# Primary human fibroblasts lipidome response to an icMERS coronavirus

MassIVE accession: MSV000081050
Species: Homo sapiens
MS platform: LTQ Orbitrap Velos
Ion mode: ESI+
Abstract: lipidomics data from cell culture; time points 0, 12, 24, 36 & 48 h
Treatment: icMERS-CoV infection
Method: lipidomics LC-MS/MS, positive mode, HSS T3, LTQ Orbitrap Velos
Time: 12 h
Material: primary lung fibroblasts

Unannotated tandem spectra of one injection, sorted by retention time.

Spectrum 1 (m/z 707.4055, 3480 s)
[351.401/999;184.036/726;690.304/400;322.084/386;333.377/291;688.820/48;185.040/45;350.416/41;566.732/25;368.393/23;371.138/18;366.366/14;249.301/13;151.136/12;565.874/12;223.264/11]

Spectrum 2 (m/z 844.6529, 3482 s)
[659.694/999;786.664/317;785.638/160;721.590/41;184.051/37;801.632/36;703.706/33;826.746/26;784.694/25;787.318/15;702.832/13;827.568/12;661.532/12;826.015/10]

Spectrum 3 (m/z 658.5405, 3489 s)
[313.261/999;641.589/470;623.568/158;640.531/150;311.182/149;385.321/137;293.311/109;309.311/37;459.443/28;341.382/20;175.053/19;601.645/18;347.365/18;331.307/17;257.295/16;598.876/14;264.282/14;320.292/14;557.704/14;612.790/14;600.773/13;177.095/13;622.927/12;183.090/12;642.542/12;337.351/12;263.269/12;269.201/12;614.888/11;626.736/11;241.147/11;275.118/11;413.364/10;613.703/10;553.067/10]

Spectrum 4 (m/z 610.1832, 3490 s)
[355.070/999;221.084/290;285.010/234;281.051/175;299.062/156;149.045/147;400.985/143;239.095/109;415.037/109;266.999/69;418.995/55;344.977/41;225.043/25;489.056/25;167.056/24;147.066/23;326.966/21;373.081/11;268.978/11]

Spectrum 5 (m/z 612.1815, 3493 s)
[357.068/999;355.070/608;356.071/411;221.084/265;149.045/146;417.035/134;281.051/114;402.983/114;285.010/113;299.062/107;223.081/104;239.095/99;301.059/90;283.048/88;287.007/85;222.085/72;491.054/61;300.062/54;282.052/49;420.993/49;286.010/48;415.037/45;400.984/42;416.037/38;241.092/37;401.985/36;266.999/35;240.096/30;151.041/28;268.996/26;167.056/25;147.066/22;150.044/19;346.975/19;418.995/18;419.995/15]

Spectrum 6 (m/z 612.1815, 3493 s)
[357.049/999;355.116/827;356.107/739;579.195/72;221.065/55;373.086/51;281.037/45;371.111/38;282.050/36;283.048/35;372.122/34;578.168/30;595.196/26;223.052/25;222.071/22;417.058/21;266.971/20;594.341/19;269.103/16;285.114/15;299.022/15;593.577/13;491.125/13;416.048/12;301.050/11;267.987/10]

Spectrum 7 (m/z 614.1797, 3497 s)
[357.067/999;359.065/520;358.067/515;356.070/326;223.081/248;287.007/244;355.070/224;221.084/217;149.045/213;283.048/172;301.059/146;222.085/130;285.010/130;404.980/122;286.010/117;402.982/110;151.042/109;239.095/108;299.061/97;403.982/96;241.091/92;419.032/91;288.007/81;281.051/80;417.034/70;300.061/65;289.005/64;282.051/63;268.995/62;418.034/59;224.081/57;240.096/52;284.048/49;346.973/49;150.044/48;285.045/46]

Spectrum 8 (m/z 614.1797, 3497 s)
[357.121/999;359.120/666;358.106/539;356.134/288;355.133/224;581.211/114;283.090/48;373.207/47;375.231/36;374.145/29;223.155/29;419.191/28;221.152/28;285.035/27;597.224/26;284.090/25;282.048/24;224.157/16;301.096/15;222.194/15;281.068/15;269.029/14;580.294/12;371.176/12;596.568/12;299.112/11;372.277/10;268.146/10;418.111/10]

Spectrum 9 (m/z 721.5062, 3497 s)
[184.073/999;185.077/174;551.322/103;186.077/64;607.386/62;463.979/39;262.987/38;311.347/37;95.089/37;94.872/36;364.902/34;496.981/34;498.850/33;214.786/33;502.891/33;549.751/33;168.863/31;186.888/31;319.129/31;344.225/29]

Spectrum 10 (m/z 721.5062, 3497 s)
[184.016/999;580.731/963;663.609/772;606.600/290;704.800/287;579.890/176;702.868/126;184.994/108;578.714/104;703.704/83;614.020/72;701.217/65;438.469/58;185.978/57;713.681/56;465.380/50;597.722/50;685.700/50;353.094/49;699.804/43;479.367/43;607.765/41;619.439/39;598.854/39;313.302/37;581.571/33;650.792/29;622.952/28;629.732/26;521.460/26;642.735/26;562.517/26;520.527/25;645.532/24;273.274/23;666.855/22]

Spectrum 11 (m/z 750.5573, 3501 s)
[184.002/999;707.555/584;390.330/346;663.566/331;364.288/266;625.609/240;392.411/159;626.599/142;185.080/138;387.355/116;609.737/76;732.709/69;361.401/63;412.437/52;607.555/50;365.259/29;441.430/28;603.654/25;627.518/23;587.717/21;708.607/17;459.325/17;565.675/16;733.706/16;186.115/12;289.241/10;715.790/10;652.906/10]

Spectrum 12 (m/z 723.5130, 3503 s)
[599.554/999;664.511/956;663.482/274;608.478/148;607.569/56;184.105/53;625.713/53;665.630/51;577.670/48;705.732/41;680.613/39;602.898/24;704.786/23;676.772/21;266.319/19;703.878/16;498.601/15;441.330/14;688.008/13;412.484/12;706.534/12;185.147/11;522.686/11;564.402/11;410.852/11;186.045/11;667.623/11;466.447/11]

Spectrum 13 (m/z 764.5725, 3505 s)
[184.038/999;378.318/602;584.677/576;186.021/288;264.291/245;185.056/237;387.340/236;579.636/230;664.614/203;665.571/178;602.779/161;586.848/131;746.682/130;663.525/107;623.604/88;572.743/58;404.434/55;187.040/52;379.364/31;608.855/23;641.643/20;361.381/20;577.685/20;720.546/18;188.054/17;511.497/16;704.600/13;608.100/12;605.930/11;376.330/11]

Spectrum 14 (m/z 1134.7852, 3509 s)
[971.709/999;264.269/793;327.055/733;918.417/464;346.187/418;269.785/416;1119.644/398;306.918/394;90.932/383;132.931/369;148.960/369;308.171/367;627.652/363;187.167/360;528.043/355;451.892/341;609.697/314]

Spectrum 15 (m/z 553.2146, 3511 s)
[497.272/999;496.268/510;441.209/386;440.206/340;384.143/71;385.146/50;327.061/44;439.191/41;495.243/40;383.330/29;363.871/28;195.181/27;223.973/26;279.195/25;98.868/25;367.986/25;432.886/23;228.754/23;118.113/22;157.859/22;351.022/21;286.946/21]

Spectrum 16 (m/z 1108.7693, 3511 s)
[1090.848/999;604.672/659;928.905/184;622.707/93;946.798/91;766.746/83;264.306/52;586.742/52;784.810/30;1091.771/14]

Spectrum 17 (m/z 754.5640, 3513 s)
[393.330/999;392.340/699;394.329/523;613.644/290;362.325/279;736.648/276;361.330/162;363.294/148;735.664/73;695.584/40;294.296/23;390.345/17;364.351/12;365.396/12;270.270/10]

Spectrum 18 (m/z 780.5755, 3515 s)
[393.354/999;392.391/666;394.346/514;388.359/466;389.352/322;639.672/303;762.706/280;387.351/217;761.841/31;419.504/30;638.737/28;721.653/23;637.806/22;511.458/19;390.393/19;418.471/18;512.381/18;184.104/17;365.354/17;420.460/14;663.667/11;364.414/11]

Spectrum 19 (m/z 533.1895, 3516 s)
[515.711/999;221.101/819;369.254/497;295.184/351;516.608/241;514.740/207;497.931/165;517.344/111;443.342/110;239.143/101;505.750/101;506.571/76;524.907/67;471.563/62;361.678/61;225.016/61;475.673/60;419.697/59;147.029/54;487.547/53;165.173/52;193.244/50;323.807/49;458.223/49;114.083/45;249.205/44;179.193/43;191.152/43;236.269/42;253.292/41;210.200/40;219.216/38;203.137/37;467.769/37;463.444/36;491.761/34]

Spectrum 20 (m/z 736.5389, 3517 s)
[183.988/999;663.538/678;185.004/276;295.330/149;186.070/87;607.504/54;701.746/25;718.868/23;449.442/21;719.784/20;450.399/19]

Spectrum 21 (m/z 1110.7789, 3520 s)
[1092.860/999;605.739/237;606.817/214;604.792/150;930.917/136;768.930/84;947.820/62;948.909/53;624.720/47;264.303/41;929.920/40;586.700/34;947.080/29;623.676/26;767.335/26;588.697/25;266.327/20;587.651/18;626.342/17;621.608/16;656.671/15;784.950/12;910.294/12;686.678/11;448.321/11;768.021/11]

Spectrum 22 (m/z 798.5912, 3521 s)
[657.691/999;656.758/374;184.009/105;655.715/85;738.649/57;739.687/32;755.620/26;614.651/12]

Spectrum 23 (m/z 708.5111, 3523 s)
[552.331/999;608.394/830;496.268/479;551.328/299;664.456/242;495.265/229;607.390/142;184.073/65;439.204/20;185.077/18;440.205/18;186.077/14;663.452/10]

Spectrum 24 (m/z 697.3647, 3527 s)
[323.321/999;680.248/430;340.030/286;305.300/205;324.274/35;681.165/20;678.647/18;209.122/17;677.716/12]

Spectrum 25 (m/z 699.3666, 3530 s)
[682.346/999;323.283/899;324.344/383;325.337/356;342.071/269;340.100/168;307.328/120;341.233/82;680.891/58;306.377/39;679.655/37;235.207/25;210.268/23;153.079/19;568.940/18;683.185/17;179.231/17;601.634/17;209.195/15;580.833/14;434.352/12;182.179/11;439.271/10;221.205/10]

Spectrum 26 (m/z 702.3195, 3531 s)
[364.306/999;339.334/269;392.342/169;684.637/166;390.327/120;311.274/36;313.367/23;266.306/18;561.598/16]

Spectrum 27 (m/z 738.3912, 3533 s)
[378.310/999;361.371/259;695.652/215;614.637/215;720.705/124;679.655/113;613.692/105;597.695/80;663.405/74;183.975/61;185.001/50;185.995/43;280.315/41;615.597/32;558.522/30;592.468/27;703.766/25;640.638/24;695.017/23;400.376/23;721.669/21;264.323/20;665.640/18;704.751/17;719.711/15;484.404/13;617.810/13;583.700/12;441.310/12;389.422/11;664.861/11;164.044/11;706.686/10;546.823/10]

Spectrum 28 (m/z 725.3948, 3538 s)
[627.658/999;605.714/163;364.291/148;600.636/130;666.663/108;681.590/97;365.325/81;682.672/57;601.664/43;707.820/34;361.387/31;362.361/30;706.641/17;578.701/14;584.841/13;708.654/13;628.524/12;669.752/12;386.420/11;599.948/11]

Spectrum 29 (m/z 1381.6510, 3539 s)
[1016.975/999;1015.842/864;1178.096/632;1179.146/386;1363.259/304;1015.182/270;1363.979/208;1352.045/172;770.770/147;1334.382/140;861.566/105;614.910/102;1175.943/68;731.406/46]

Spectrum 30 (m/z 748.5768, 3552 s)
[607.678/999;606.795/243;184.053/105;605.695/94]

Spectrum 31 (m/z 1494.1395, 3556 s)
[606.662/999;746.876/954;605.743/695;734.745/678;748.747/672;747.683/592;760.730/494;775.740/374;774.757/334;607.722/291;720.762/172;745.745/133;776.697/83;1435.253/80;762.768/74;719.760/60;1334.075/51;872.268/35;749.713/33;1209.247/32;733.015/31;965.937/29;846.122/29;1311.185/23;1238.112/23;783.582/22;761.793/21;718.621/12]

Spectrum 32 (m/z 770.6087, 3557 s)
[629.664/999;183.995/700;726.613/568;727.621/322;628.677/252;711.591/216;587.677/46;725.625/43;504.519/40;646.747/35;627.689/34;710.778/32;163.922/22;606.784/20;607.666/16;647.682/12;565.619/11]

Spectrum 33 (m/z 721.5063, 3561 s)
[184.073/999;371.046/544;185.077/184;372.049/184;186.077/53;598.554/47;125.000/19;95.085/15]

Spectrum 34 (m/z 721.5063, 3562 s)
[371.051/999;183.952/923;372.049/247;184.950/175;598.707/119;581.555/112;663.538/60;705.667/47;185.974/43;704.674/35;580.694/34;703.717/24;575.724/24;579.763/18;597.559/15;677.586/14;607.728/13;364.387/12]

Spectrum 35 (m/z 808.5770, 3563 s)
[749.618/999;625.617/248;183.993/166;748.734/154;667.667/43;765.518/38;603.589/16;524.378/15;624.873/12;750.427/11]

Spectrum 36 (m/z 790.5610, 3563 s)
[184.073/999;185.077/254;186.078/170;262.253/88;264.268/66;649.515/41;506.261/37;441.237/33;167.980/32;747.492/27;187.081/25;125.000/23;508.276/19;185.991/19;443.251/18;164.008/18;120.966/15;329.243/15;731.501/14]

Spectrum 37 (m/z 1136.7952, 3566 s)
[1136.779/999;632.633/615;941.537/196;133.071/179;1061.706/170;924.261/160;422.266/157;362.666/154;98.057/152;801.186/148;149.921/140;93.032/138]

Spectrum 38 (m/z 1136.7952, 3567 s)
[650.728/999;632.721/334;974.894/213;812.662/158;1118.983/107;973.994/87;631.822/20;630.735/15;794.877/13;793.931/12;651.626/11;965.220/10]

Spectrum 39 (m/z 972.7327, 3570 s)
[954.850/999;630.743/618;792.811/46;648.879/42;612.792/36;810.733/34;790.796/20;787.763/17;600.684/15;955.857/14;811.748/13;614.737/12;631.667/12;912.897/11;891.942/11]

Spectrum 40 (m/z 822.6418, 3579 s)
[681.738/999;184.040/291;763.696/283;639.688/78;185.023/26;762.988/18]
